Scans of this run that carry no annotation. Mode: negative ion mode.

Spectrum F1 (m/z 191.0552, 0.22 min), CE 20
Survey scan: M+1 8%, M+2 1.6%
108.0116;170
109.0401;178
111.0419;437
127.0437;1000
153.0155;311
171.0225;355
173.0402;170

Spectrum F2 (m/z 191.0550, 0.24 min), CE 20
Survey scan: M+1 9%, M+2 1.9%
108.0202;51
108.0266;32
109.0206;86
109.0315;241
110.0264;90
115.0420;37
127.0407;311
128.0413;36
137.0189;46
155.0294;24
155.0379;33
171.0265;331
172.0366;26
173.0449;67
191.0519;1000

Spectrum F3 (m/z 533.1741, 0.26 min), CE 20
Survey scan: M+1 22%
191.0566;1000
192.0562;110
193.0685;43

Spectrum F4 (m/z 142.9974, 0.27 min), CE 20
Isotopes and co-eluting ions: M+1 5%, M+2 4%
112.9866;1000

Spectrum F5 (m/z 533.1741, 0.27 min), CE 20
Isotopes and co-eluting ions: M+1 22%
191.0335;34
191.0552;1000
192.0596;83
499.8063;72

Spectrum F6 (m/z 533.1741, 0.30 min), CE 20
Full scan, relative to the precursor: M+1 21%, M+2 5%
191.0540;1000
192.0599;92
192.1395;107
211.8916;54

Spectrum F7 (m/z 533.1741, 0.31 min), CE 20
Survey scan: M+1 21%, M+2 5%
112.0092;1000
191.0624;443
193.0299;228

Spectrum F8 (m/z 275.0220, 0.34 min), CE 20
114.9962;1000
116.0071;1000

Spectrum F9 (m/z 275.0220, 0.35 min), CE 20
230.0592;1000

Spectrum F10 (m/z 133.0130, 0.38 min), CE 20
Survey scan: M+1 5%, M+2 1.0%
115.0005;1000

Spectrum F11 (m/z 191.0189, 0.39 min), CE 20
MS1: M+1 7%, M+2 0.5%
111.0041;1000

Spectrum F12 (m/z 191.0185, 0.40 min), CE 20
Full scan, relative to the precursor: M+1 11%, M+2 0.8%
111.0105;1000

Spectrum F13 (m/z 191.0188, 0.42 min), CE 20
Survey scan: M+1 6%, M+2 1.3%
111.0092;1000

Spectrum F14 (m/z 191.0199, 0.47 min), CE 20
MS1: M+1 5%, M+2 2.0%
102.9482;1000

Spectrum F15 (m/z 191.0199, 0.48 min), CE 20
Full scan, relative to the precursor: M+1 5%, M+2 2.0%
125.9428;1000

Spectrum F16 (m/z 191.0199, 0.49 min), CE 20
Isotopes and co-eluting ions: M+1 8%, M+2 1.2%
111.0033;1000

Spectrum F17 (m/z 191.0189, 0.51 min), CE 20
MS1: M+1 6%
111.0077;1000

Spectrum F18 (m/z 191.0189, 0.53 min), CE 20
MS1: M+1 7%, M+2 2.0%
111.0063;1000

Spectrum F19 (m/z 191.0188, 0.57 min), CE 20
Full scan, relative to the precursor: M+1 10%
111.0058;1000

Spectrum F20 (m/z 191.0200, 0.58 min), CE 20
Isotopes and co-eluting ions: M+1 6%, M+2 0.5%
111.0045;1000

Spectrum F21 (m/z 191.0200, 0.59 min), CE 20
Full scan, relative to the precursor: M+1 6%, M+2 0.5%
111.0080;1000

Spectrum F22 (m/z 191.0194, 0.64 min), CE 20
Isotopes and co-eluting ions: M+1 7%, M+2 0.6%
111.0121;1000

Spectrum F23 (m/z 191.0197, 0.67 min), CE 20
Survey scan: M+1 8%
178.8388;1000

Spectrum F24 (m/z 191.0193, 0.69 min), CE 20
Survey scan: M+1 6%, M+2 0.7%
174.8379;1000

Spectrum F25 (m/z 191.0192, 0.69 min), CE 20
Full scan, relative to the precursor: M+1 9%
111.0035;1000

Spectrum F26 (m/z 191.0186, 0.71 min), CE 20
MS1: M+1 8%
111.0093;1000

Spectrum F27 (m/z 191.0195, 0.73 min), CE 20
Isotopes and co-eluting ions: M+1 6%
111.0019;1000

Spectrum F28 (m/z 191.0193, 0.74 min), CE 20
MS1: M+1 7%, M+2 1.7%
111.0118;1000

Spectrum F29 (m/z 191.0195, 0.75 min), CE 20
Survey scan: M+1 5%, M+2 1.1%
111.0467;1000

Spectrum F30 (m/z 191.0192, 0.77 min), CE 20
111.0093;1000

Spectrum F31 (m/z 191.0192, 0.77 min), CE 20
112.0159;1000

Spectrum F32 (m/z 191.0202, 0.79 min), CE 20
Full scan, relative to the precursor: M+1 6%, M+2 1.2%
111.0122;1000

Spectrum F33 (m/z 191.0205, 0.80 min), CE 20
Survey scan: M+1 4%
111.0122;1000

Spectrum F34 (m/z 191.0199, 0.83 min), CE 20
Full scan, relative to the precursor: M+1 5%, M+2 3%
191.0534;1000

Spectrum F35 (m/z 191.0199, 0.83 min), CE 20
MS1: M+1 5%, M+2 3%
111.0130;1000

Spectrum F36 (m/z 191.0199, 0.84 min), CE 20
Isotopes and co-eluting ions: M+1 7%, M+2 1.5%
136.0923;1000

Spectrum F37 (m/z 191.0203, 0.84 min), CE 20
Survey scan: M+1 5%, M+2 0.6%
185.0226;1000

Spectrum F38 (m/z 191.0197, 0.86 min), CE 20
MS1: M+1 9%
111.0089;1000

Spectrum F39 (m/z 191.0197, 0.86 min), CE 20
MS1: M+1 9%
124.9654;1000

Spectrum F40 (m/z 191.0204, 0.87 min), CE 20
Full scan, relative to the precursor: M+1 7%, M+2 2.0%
111.0144;1000

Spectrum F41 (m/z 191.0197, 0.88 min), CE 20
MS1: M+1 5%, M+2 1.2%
122.9739;1000

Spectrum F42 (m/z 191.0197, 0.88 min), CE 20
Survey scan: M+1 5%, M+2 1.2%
111.0109;1000

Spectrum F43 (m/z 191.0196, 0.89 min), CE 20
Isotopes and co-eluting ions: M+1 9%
111.0083;1000

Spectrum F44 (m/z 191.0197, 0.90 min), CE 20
191.0216;1000

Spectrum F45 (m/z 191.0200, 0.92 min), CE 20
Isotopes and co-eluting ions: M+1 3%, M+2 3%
145.8991;1000

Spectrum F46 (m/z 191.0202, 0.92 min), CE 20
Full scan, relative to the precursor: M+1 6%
111.0054;1000

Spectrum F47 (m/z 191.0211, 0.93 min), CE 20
111.0111;1000

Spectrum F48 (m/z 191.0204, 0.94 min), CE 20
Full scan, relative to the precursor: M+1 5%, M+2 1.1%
111.0098;1000

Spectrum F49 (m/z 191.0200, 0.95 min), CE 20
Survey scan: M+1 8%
191.0266;1000

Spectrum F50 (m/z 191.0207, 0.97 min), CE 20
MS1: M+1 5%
111.0126;1000

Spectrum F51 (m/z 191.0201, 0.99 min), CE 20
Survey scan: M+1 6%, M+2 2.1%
109.1764;1000

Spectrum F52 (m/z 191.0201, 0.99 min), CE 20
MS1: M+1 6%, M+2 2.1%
111.0062;1000

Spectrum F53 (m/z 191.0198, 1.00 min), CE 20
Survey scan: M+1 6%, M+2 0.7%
111.0068;1000

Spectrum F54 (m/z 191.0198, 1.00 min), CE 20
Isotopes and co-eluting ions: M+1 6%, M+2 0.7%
127.9680;1000

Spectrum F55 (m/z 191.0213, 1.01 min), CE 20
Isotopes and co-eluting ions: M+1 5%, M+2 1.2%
111.0136;1000

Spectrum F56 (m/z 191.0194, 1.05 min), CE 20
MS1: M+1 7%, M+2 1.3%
111.0081;1000

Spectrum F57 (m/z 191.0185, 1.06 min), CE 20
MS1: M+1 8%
112.0086;1000

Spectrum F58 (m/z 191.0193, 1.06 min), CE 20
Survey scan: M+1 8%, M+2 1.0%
111.0109;1000

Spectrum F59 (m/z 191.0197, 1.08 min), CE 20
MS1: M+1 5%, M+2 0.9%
111.0063;1000

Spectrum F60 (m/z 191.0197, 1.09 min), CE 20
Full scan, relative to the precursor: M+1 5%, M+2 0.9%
111.0068;1000

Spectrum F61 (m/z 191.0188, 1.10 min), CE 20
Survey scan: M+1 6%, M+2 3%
111.0039;1000

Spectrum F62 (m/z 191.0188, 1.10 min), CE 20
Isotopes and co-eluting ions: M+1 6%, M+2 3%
111.0103;1000

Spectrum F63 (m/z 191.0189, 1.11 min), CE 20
111.0096;1000

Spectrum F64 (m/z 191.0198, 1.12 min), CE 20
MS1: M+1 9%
111.0047;1000

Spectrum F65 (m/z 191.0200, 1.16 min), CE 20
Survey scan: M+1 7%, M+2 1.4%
111.0122;1000

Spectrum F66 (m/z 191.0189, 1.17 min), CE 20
111.0075;1000

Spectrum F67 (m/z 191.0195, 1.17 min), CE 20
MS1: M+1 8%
112.0138;1000

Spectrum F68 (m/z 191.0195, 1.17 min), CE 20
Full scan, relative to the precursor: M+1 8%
111.0080;1000

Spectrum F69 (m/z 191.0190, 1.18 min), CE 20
111.0071;1000

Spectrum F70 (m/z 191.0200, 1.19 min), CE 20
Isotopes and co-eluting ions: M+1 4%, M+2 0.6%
111.0071;1000

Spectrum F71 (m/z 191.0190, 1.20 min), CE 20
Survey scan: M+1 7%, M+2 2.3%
111.0040;1000

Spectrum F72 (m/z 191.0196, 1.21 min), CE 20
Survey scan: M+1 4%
111.0064;1000

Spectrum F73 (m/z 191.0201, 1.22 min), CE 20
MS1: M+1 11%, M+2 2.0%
111.0076;1000

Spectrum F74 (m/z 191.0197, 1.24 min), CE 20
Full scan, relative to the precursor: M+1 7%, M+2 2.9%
191.0288;1000

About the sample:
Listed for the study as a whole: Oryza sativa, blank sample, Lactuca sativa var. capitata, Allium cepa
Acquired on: Waters Xevo G2 Q-Tof
Sample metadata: organism: Actinidia deliciosa; tissue: fruit storage parenchyma(fruit flesh)
Study: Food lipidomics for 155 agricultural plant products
